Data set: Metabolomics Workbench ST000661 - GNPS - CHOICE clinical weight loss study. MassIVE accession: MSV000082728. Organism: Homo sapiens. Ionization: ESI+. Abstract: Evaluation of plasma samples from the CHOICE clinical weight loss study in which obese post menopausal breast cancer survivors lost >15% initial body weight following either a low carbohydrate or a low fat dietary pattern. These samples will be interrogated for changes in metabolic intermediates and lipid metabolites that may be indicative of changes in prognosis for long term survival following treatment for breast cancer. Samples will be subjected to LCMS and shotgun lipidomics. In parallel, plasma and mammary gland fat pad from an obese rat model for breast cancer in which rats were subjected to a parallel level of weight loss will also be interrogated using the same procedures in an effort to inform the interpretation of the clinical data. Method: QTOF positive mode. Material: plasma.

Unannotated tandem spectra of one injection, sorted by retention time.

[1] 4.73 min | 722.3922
102.093 2
102.130 3
335.173 2
433.154 2
509.186 11
565.250 6
619.342 3
621.312 100
722.402 52

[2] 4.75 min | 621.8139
147.117 3
159.080 3
205.042 3
213.163 2
215.143 7
223.052 28
241.063 4
241.195 2
243.174 3
244.997 3
271.206 14
279.114 22
297.126 4
321.030 3
335.178 19
377.091 3
397.060 8
433.155 13
453.123 34
509.186 100
510.189 4
565.248 62
566.251 4
619.346 3

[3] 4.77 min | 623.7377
147.116 4
215.142 4
216.145 5
217.149 4
223.051 22
224.054 18
225.058 9
243.062 3
245.003 3
271.207 8
272.211 10
273.211 9
279.114 11
280.117 16
281.123 10
298.128 4
335.177 7
336.180 14
337.183 13
377.095 4
397.055 6
398.065 6
399.072 6
434.153 8
435.159 7
453.126 10
454.129 20
455.130 31
509.184 7
510.190 57
511.192 100
566.250 16
567.253 86
587.475 4
605.450 5
621.335 4

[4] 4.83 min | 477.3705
59.064 87
195.036 4
445.363 20
477.374 100

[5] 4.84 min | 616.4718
59.066 6
101.062 3
111.044 3
129.055 16
201.113 9
255.198 19
255.220 3
273.211 6
311.153 5
327.258 40
327.280 4
329.162 5
455.311 23
565.333 2
598.426 7
599.456 46
616.476 100

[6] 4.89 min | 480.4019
127.039 8
137.129 4
151.079 9
161.095 2
167.066 21
174.146 28
189.125 5
281.061 12
385.341 25
403.357 30
417.366 13
445.351 17
445.369 46
463.376 100
480.402 80

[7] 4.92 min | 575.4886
116.969 3
292.206 4
293.216 3
351.250 3
539.489 6
540.443 6
557.442 9
558.459 100
575.487 13

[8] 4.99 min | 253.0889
59.064 45
88.938 3
114.952 4
116.968 79
134.979 7
152.988 3
195.036 100
253.088 10

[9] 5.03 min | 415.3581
116.971 7
151.074 34
177.089 13
191.109 13
205.118 26
219.148 2
236.997 7
364.742 12
415.358 100

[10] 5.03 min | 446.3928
58.056 4
69.074 4
71.094 5
108.092 7
135.121 5
136.122 6
139.078 15
140.078 10
151.082 6
163.148 6
164.116 8
165.060 2
177.095 6
188.115 7
193.085 3
203.115 5
220.147 7
252.177 3
290.294 20
307.308 6
308.306 52
333.242 3
418.369 36
428.018 3
428.361 21
428.386 100
428.420 13
446.397 79

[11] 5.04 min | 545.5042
145.105 3
201.162 12
515.280 5
527.485 40
545.502 100

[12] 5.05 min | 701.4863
146.987 2
184.071 30
184.087 5
185.074 7
474.473 9
512.838 4
514.458 100
516.465 6
517.475 10
518.474 13
638.453 55
642.455 37
683.549 2
684.462 11
701.497 52

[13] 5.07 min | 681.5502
86.103 1
223.059 1
241.056 1
335.181 2
387.207 1
433.153 2
453.120 1
468.466 4
474.469 2
492.477 5
498.488 21
509.185 6
565.238 2
565.257 4
583.257 2
621.309 29
622.479 30
639.321 4
679.404 1
681.552 100

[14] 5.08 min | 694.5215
86.100 1
184.073 1
252.246 1
280.278 1
346.022 1
448.776 1
474.467 9
492.482 7
579.535 24
579.573 1
624.409 2
628.420 2
654.417 4
664.983 6
692.310 1
692.335 1
694.517 100

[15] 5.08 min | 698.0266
474.463 8
514.460 77
515.466 18
638.453 100
639.463 18
695.313 4
698.024 11

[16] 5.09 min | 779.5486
184.071 10
514.458 13
514.487 2
616.412 5
624.409 5
624.448 2
638.452 20
638.480 12
695.536 3
697.527 100
697.569 12
719.284 4

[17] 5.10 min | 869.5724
184.074 29
675.545 100
869.583 21

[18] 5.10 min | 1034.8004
514.466 12
638.447 14
697.528 100
697.576 3
698.507 2
840.595 2
1034.798 52

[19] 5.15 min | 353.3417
69.073 31
116.967 2
127.087 2
146.873 13
148.889 18
190.899 1
195.038 2
232.982 67
233.012 2
250.996 4
285.279 6
293.005 56
311.022 3
353.342 100

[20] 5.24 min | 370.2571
55.061 2
86.099 4
95.089 2
118.920 4
121.116 3
136.932 4
162.945 37
184.071 8
222.020 3
262.252 14
262.284 4
355.255 2
361.253 17
370.259 100

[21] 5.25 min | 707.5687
184.073 1
494.494 4
494.533 1
500.486 1
518.486 1
524.507 14
524.544 1
634.335 1
648.496 20
705.295 1
707.570 100

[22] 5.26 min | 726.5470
146.981 1
184.074 5
521.448 2
540.469 4
540.504 1
541.479 9
542.485 7
542.512 1
543.440 3
543.483 14
665.483 3
665.511 1
666.459 2
666.480 2
667.430 7
667.472 15
667.498 9
726.551 100

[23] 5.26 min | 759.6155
184.073 37
701.559 100

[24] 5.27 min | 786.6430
86.100 8
184.074 28
185.082 3
198.088 7
715.579 6
723.541 4
723.570 1
727.430 5
728.514 5
728.532 9
768.556 1
784.124 3
786.644 100

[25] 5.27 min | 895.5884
184.074 21
683.563 2
701.560 100
895.587 18

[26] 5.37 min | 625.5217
116.968 5
133.099 1
195.036 52
265.255 1
339.288 9
431.338 2
623.565 2
625.519 100

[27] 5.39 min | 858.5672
184.073 23
185.075 5
217.028 3
293.014 3
412.050 7
616.232 7
617.458 2
617.479 2
620.462 9
653.473 2
712.545 5
713.502 9
738.470 2
744.447 7
751.528 5
776.522 8
798.456 8
798.500 100
800.509 7
800.537 22
800.579 35
800.614 7
807.710 2
822.505 8
828.028 10
828.456 8
840.448 8

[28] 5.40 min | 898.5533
184.073 12
704.524 100
898.551 34

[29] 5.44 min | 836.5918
184.072 14
712.562 3
776.516 4
778.537 100
802.552 3
836.595 32

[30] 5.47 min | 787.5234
86.099 1
162.945 1
184.073 11
185.083 1
444.219 2
444.235 2
488.478 1
500.318 1
503.295 2
503.326 1
551.331 1
604.505 2
624.403 1
638.431 2
646.524 1
668.448 3
668.464 1
711.547 1
728.451 3
728.503 1
729.580 1
780.545 1
785.018 1
787.527 100

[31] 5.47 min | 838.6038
184.074 12
741.524 5
753.519 4
753.546 3
780.551 100
838.604 26

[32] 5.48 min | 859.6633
184.073 18
195.051 1
693.489 2
718.446 1
762.518 4
777.500 1
777.531 5
799.478 1
856.899 1
859.662 100

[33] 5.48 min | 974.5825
184.072 10
780.553 100
974.592 39

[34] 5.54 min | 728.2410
125.004 9
184.072 100

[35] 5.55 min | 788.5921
184.073 17
730.539 100
788.591 19

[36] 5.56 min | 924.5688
184.073 11
730.538 100
924.564 29

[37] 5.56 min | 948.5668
184.073 11
730.545 3
754.535 100
948.565 34

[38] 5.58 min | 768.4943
86.099 1
162.958 3
184.074 29
310.306 1
548.477 2
570.450 7
585.422 1
694.452 1
709.425 27
709.469 5
753.517 3
766.094 3
766.133 1
768.500 100

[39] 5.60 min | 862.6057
184.074 17
219.175 2
220.179 2
264.272 3
520.509 13
538.520 5
682.560 3
802.552 6
803.532 3
804.555 100
844.608 11
862.618 51

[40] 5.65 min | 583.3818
163.108 3
195.037 20
219.175 100
238.082 3
371.056 29
389.069 17
566.379 4
583.384 67
